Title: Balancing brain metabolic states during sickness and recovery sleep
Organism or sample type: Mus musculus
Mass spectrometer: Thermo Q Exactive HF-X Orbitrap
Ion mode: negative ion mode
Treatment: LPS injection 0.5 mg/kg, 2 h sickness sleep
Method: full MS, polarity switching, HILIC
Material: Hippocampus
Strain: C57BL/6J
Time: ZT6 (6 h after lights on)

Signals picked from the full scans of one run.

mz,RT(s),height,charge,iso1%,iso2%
93.0345,538,4.2e6,-,-,-
613.1608,538,3.5e6,1,24,8
87.0451,538,3.1e6,-,-,-
254.0782,538,1.7e6,1,14,-
218.0669,538,1.2e6,-,-,-
388.0583,538,8.5e5,-,-,-
160.0072,538,7.1e5,-,-,-
207.1026,538,4.0e5,-,-,-
76.5200,539,3.1e6,-,-,-
306.1185,539,1.7e6,-,-,-
306.0630,539,1.1e6,-,-,-
291.1311,539,9.1e5,-,-,-
143.0462,539,8.3e5,-,-,-
227.0439,539,5.6e5,-,-,-
107.0250,539,5.3e5,-,-,-
808.1721,539,4.2e5,-,-,-
167.0437,539,3.8e5,-,-,-
305.9787,539,2.8e5,-,-,-
123.0563,539,2.7e5,-,-,-
101.0719,540,1.1e6,-,-,-
125.0355,540,7.0e5,-,-,-
482.0404,540,3.9e5,-,-,-
153.0338,540,3.4e5,-,-,-
214.0485,540,3.2e5,-,-,-
129.0920,541,2.4e6,-,-,-
314.0968,541,3.5e5,-,-,-
166.0510,541,3.1e5,-,-,-
82.0298,541,2.8e5,-,-,-
80.9649,541,2.7e5,-,-,-
112.0515,542,3.0e6,-,-,-
145.0481,542,1.8e6,-,-,-
328.0584,542,1.7e6,-,-,-
121.0406,542,1.1e6,-,-,-
145.0661,542,7.2e5,-,-,-
145.0573,542,6.4e5,-,-,-
174.8987,542,4.5e5,-,-,-
410.0502,542,3.8e5,-,-,-
109.0406,542,3.6e5,-,-,-
635.1427,542,3.3e5,-,-,-
145.0307,542,2.9e5,-,-,-
146.0304,543,2.7e6,-,-,-
131.0461,543,2.2e6,-,-,-
146.0549,543,1.4e6,-,-,-
146.0375,543,1.1e6,-,-,-
146.0248,543,6.3e5,-,-,-
128.0462,543,4.5e5,-,-,-
292.1151,543,3.4e5,-,-,-
170.0458,543,3.1e5,-,-,-
263.0090,544,8.2e5,-,-,-
144.0667,544,7.5e5,-,-,-
487.1779,544,7.1e5,-,-,-
128.0233,544,5.2e5,-,-,-
131.0008,544,4.0e5,-,-,-
100.0403,544,3.9e5,-,-,-
115.0763,546,4.6e6,-,-,-
293.0990,546,2.0e6,1,12,-
231.0622,546,1.1e6,-,-,-
357.1337,546,7.4e5,-,-,-
145.5330,546,7.1e5,-,-,-
146.5612,546,6.9e5,-,-,-
250.0195,546,6.2e5,-,-,-
107.0664,546,4.3e5,-,-,-
349.0186,546,4.0e5,-,-,-
423.0300,546,3.0e5,-,-,-
147.0428,547,3.2e6,-,-,-
87.0451,547,3.2e6,-,-,-
315.0810,547,2.7e6,1,12,-
134.0471,547,1.5e6,-,-,-
168.0277,547,7.5e5,-,-,-
365.1353,547,7.2e5,-,-,-
129.0556,547,5.5e5,-,-,-
172.9007,547,5.2e5,-,-,-
327.9969,547,4.3e5,-,-,-
101.0607,548,4.4e6,1,12,69
156.9459,548,1.5e6,-,-,-
135.0298,548,1.5e6,-,-,-
146.0521,548,1.1e6,-,-,-
146.0354,548,1.0e6,-,-,-
234.9233,548,4.5e5,-,-,-
331.0548,548,4.0e5,-,-,-
134.0490,548,3.7e5,-,-,-
265.1479,548,2.8e5,-,-,-
129.0323,548,2.8e5,-,-,-
250.0097,549,7.8e5,-,-,-
261.0727,549,6.9e5,-,-,-
251.9734,549,4.1e5,-,-,-
245.9711,549,3.9e5,-,-,-
146.0610,550,2.6e6,-,-,-
329.1119,550,1.2e6,-,-,-
388.0585,550,7.5e5,-,-,-
382.5503,550,6.4e5,-,-,-
254.6978,550,6.2e5,3,28,-
220.1468,550,5.9e5,-,-,-
321.1301,550,2.7e5,-,-,-
158.9519,551,4.3e6,-,-,-
112.0515,551,2.9e6,-,-,-
204.9127,551,1.3e6,-,-,-
184.9385,551,8.2e5,-,-,-
236.9292,551,6.2e5,-,-,-
98.0246,551,6.1e5,-,-,-
204.0512,551,5.9e5,-,-,-
411.0937,551,5.2e5,-,-,-
343.0570,551,4.1e5,-,-,-
93.0345,552,3.9e6,-,-,-
138.0195,552,3.8e6,-,-,-
132.0301,552,3.0e6,-,-,-
292.0625,552,7.6e5,-,-,-
143.1076,553,3.6e6,-,-,-
87.0451,553,3.5e6,-,-,-
264.0406,553,3.3e6,1,7,-
122.9852,553,1.4e6,-,-,-
244.9385,553,9.1e5,-,-,-
346.0225,553,8.9e5,-,-,-
428.0045,553,8.6e5,-,-,-
282.8900,553,4.8e5,-,-,-
82.9789,553,4.7e5,-,-,-
168.0430,553,2.6e5,-,-,-
222.9233,554,4.1e6,-,-,-
114.0195,554,3.9e6,-,-,-
112.0403,554,2.7e6,-,-,-
152.0117,554,1.5e6,-,-,-
95.9617,554,1.1e6,-,-,-
92.0216,554,3.7e5,-,-,-
156.0302,556,4.0e6,-,-,-
286.8948,556,1.2e6,-,-,-
174.0248,557,1.3e6,-,-,-
439.0885,557,9.2e5,-,-,-
180.8997,557,7.1e5,-,-,-
357.1067,557,4.8e5,-,-,-
173.9997,558,1.5e6,-,-,-
296.0304,558,1.2e6,-,-,-
397.1144,558,5.9e5,-,-,-
71.0137,558,4.9e5,-,-,-
278.0045,558,4.0e5,-,-,-
315.9892,558,3.9e5,-,-,-
129.0431,558,3.3e5,-,-,-
86.0246,558,3.2e5,-,-,-
73.0294,559,2.0e6,-,-,-
160.0614,559,1.8e6,-,-,-
174.7112,559,1.3e6,-,-,-
173.3740,559,1.2e6,2,27,-
175.0620,559,6.3e5,-,-,-
235.1703,559,6.1e5,-,-,-
126.0308,559,5.1e5,-,-,-
318.0125,559,3.8e5,-,-,-
86.5167,560,1.8e6,-,-,-
177.0481,560,8.8e5,-,-,-
132.0270,560,7.2e5,-,-,-
152.9958,560,7.0e5,-,-,-
140.0117,560,5.7e5,-,-,-
84.0454,560,5.6e5,-,-,-
196.0227,560,5.0e5,-,-,-
133.0609,560,4.4e5,-,-,-
246.9051,560,3.7e5,-,-,-
343.0909,560,3.6e5,-,-,-
93.0188,560,2.9e5,-,-,-
137.0405,561,4.4e6,-,-,-
389.0966,561,1.7e6,-,-,-
185.1546,561,7.6e5,-,-,-
429.1043,561,7.5e5,-,-,-
572.1627,561,7.1e5,-,-,-
304.0162,561,3.2e5,-,-,-
387.0446,561,3.1e5,-,-,-
174.0476,562,2.8e6,1,22,21
174.0823,562,1.5e6,-,-,-
532.1548,562,5.0e5,-,-,-
205.9603,562,4.8e5,-,-,-
133.0271,562,4.1e5,-,-,-
105.0385,562,3.9e5,-,-,-
238.9562,562,2.8e5,-,-,-
74.0247,563,2.4e6,-,-,-
174.0489,563,2.0e6,-,-,-
174.0310,563,1.8e6,-,-,-
411.0782,563,8.4e5,-,-,-
108.0423,563,6.6e5,-,-,-
113.0436,563,3.7e5,-,-,-
451.0864,563,3.4e5,-,-,-
221.1182,563,3.0e5,-,-,-
96.9930,563,3.0e5,-,-,-
371.0707,564,1.8e6,-,-,-
174.0554,564,1.6e6,-,-,-
273.0380,564,1.6e6,-,-,-
166.9936,564,1.4e6,-,-,-
307.1147,564,3.8e5,-,-,-
273.9661,564,3.4e5,-,-,-
557.0804,564,2.9e5,-,-,-
174.0601,566,4.3e6,-,-,-
138.0195,566,3.6e6,-,-,-
156.9460,566,1.5e6,-,-,-
329.0600,566,4.5e5,-,-,-
382.1003,566,4.4e5,-,-,-
166.0290,566,2.7e5,-,-,-
386.0621,567,7.7e5,-,-,-
105.9358,567,2.8e5,-,-,-
101.0607,568,4.2e6,-,-,-
219.1753,568,2.9e6,-,-,-
368.0361,568,5.1e5,-,-,-
103.0036,568,3.7e5,-,-,-
346.0544,569,4.2e6,1,12,-
304.0438,569,7.9e5,-,-,-
